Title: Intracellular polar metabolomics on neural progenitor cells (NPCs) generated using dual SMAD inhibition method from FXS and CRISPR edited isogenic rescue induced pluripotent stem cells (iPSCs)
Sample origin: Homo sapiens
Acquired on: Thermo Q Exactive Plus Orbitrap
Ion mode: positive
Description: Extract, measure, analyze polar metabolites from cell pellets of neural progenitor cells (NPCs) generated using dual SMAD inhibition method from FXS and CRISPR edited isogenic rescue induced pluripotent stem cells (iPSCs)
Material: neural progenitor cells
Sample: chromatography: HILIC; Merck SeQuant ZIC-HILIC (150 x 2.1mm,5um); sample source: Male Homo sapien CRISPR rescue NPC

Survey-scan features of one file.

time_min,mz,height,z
9.30,127.087,6.5e5,-
9.32,88.076,1.2e7,-
9.32,105.102,1.1e7,-
9.32,111.092,1.4e6,-
9.32,87.092,1.2e6,1
9.39,164.008,5.5e5,-
9.39,343.012,4.9e5,-
9.42,104.107,1.4e7,-
9.42,283.045,9.1e5,-
9.44,142.026,6.9e6,1
9.44,220.003,5.3e5,-
9.51,105.111,8.4e5,-
9.56,119.090,8.9e5,-
9.61,124.087,1.8e6,-
9.61,125.071,1.3e6,-
9.63,223.074,7.4e5,1
9.68,74.097,9.6e6,-
9.73,114.092,3.3e6,1
9.75,131.118,7.8e6,1
9.75,72.081,8.2e5,-
9.78,104.107,2.2e7,-
9.78,90.092,9.4e5,-
9.80,111.092,9.8e5,-
9.82,124.087,1.9e6,-
9.89,111.092,1.0e6,-
9.94,104.107,3.0e7,1
9.94,508.002,2.4e6,1
9.94,405.009,1.4e6,1
9.97,124.087,1.9e6,-
9.97,176.118,9.3e5,-
9.97,212.139,6.5e5,1
10.04,366.096,4.5e7,1
10.04,237.054,1.1e6,1
10.04,122.071,6.2e5,1
10.06,104.071,8.7e5,-
10.06,388.078,7.6e5,1
10.09,105.102,1.7e6,-
10.09,265.111,1.5e6,1
10.09,248.076,5.4e5,1
10.13,90.092,1.2e6,-
10.16,136.062,1.5e7,-
10.16,88.076,4.3e6,-
10.23,305.097,1.2e7,1
10.23,350.155,7.8e6,1
10.23,148.060,5.7e6,1
10.23,130.050,1.2e6,1
10.23,84.045,8.6e5,1
10.25,74.097,7.2e6,-
10.25,124.087,1.6e6,-
10.25,327.079,9.5e5,1
10.35,90.092,9.2e5,-
10.37,124.087,1.6e6,-
10.47,74.097,8.0e6,-
10.47,242.642,5.8e5,2
10.49,165.102,3.0e6,1
10.49,164.118,2.3e6,1
10.49,177.102,1.3e6,1
10.49,182.129,1.2e6,1
10.49,183.113,6.0e5,1
10.49,151.087,6.0e5,-
10.49,194.129,5.9e5,1
10.52,74.097,6.6e6,-
10.52,124.087,1.7e6,-
10.52,195.113,1.3e6,1
10.52,111.092,1.2e6,-
10.52,90.092,1.0e6,-
10.52,119.090,8.9e5,-
10.52,213.123,5.3e5,1
10.54,125.071,1.2e6,-
10.56,88.076,4.9e6,-
10.56,710.076,5.7e5,-
10.61,709.933,6.9e5,-
10.61,709.789,5.3e5,-
10.61,710.219,5.1e5,-
10.76,613.159,1.0e6,1
10.90,74.097,7.1e6,-
10.90,90.092,9.8e5,-
10.95,484.975,5.1e5,-
11.05,72.081,7.9e5,-
11.31,88.076,5.4e6,-
11.31,72.081,8.6e5,1
11.67,131.118,9.2e5,-
11.69,127.087,4.7e5,-
11.86,88.076,5.8e6,-
11.86,405.009,4.8e5,1
12.11,88.076,5.9e6,-
12.35,88.076,6.2e6,-
12.42,137.071,1.1e6,-
12.42,72.081,9.5e5,-
12.44,88.076,6.1e6,-
12.49,276.071,5.7e5,1
12.52,367.134,8.6e6,1
12.52,344.058,4.0e6,1
12.52,147.113,1.6e6,1
12.52,130.086,9.2e5,1
12.52,84.081,6.8e5,1
12.54,322.077,1.3e7,1
12.54,304.066,1.6e6,1
12.54,286.055,5.6e5,1
12.56,137.071,1.5e6,1
12.76,72.081,9.7e5,-
12.93,88.076,6.3e6,-
12.95,125.071,9.9e5,-
13.00,175.119,1.9e7,1
13.00,72.081,1.0e6,-
13.05,105.103,4.6e6,-
13.14,125.071,1.0e6,-
13.14,130.098,8.0e5,-
13.24,112.087,1.8e6,-
13.58,72.081,1.1e6,-
13.60,74.097,8.0e6,-
13.65,105.103,5.2e6,-
13.80,122.081,6.7e6,-
13.80,104.071,1.1e6,-
13.89,105.103,5.1e6,-
13.92,88.076,7.5e6,-
13.96,88.076,7.8e6,-
14.16,74.097,7.9e6,-
14.16,88.076,7.4e6,-
14.18,105.103,5.5e6,-
14.25,74.097,8.3e6,-
14.25,90.092,1.2e6,-
14.42,127.087,5.0e5,-
14.71,105.103,5.5e6,-
14.79,88.076,8.2e6,-
14.79,90.092,1.1e6,-
15.17,74.097,8.3e6,-
15.29,105.103,6.2e6,-
15.32,125.071,9.1e5,-
15.46,127.087,5.0e5,-
15.51,105.103,6.3e6,-
15.51,104.071,9.5e5,-
15.63,74.097,8.0e6,-
15.63,90.092,1.3e6,-
15.70,88.076,8.4e6,-
15.90,74.097,8.2e6,-
16.16,105.103,6.8e6,-
16.16,127.087,5.4e5,-
16.31,88.076,9.3e6,-
16.33,127.087,5.4e5,-
16.35,105.103,7.6e6,-
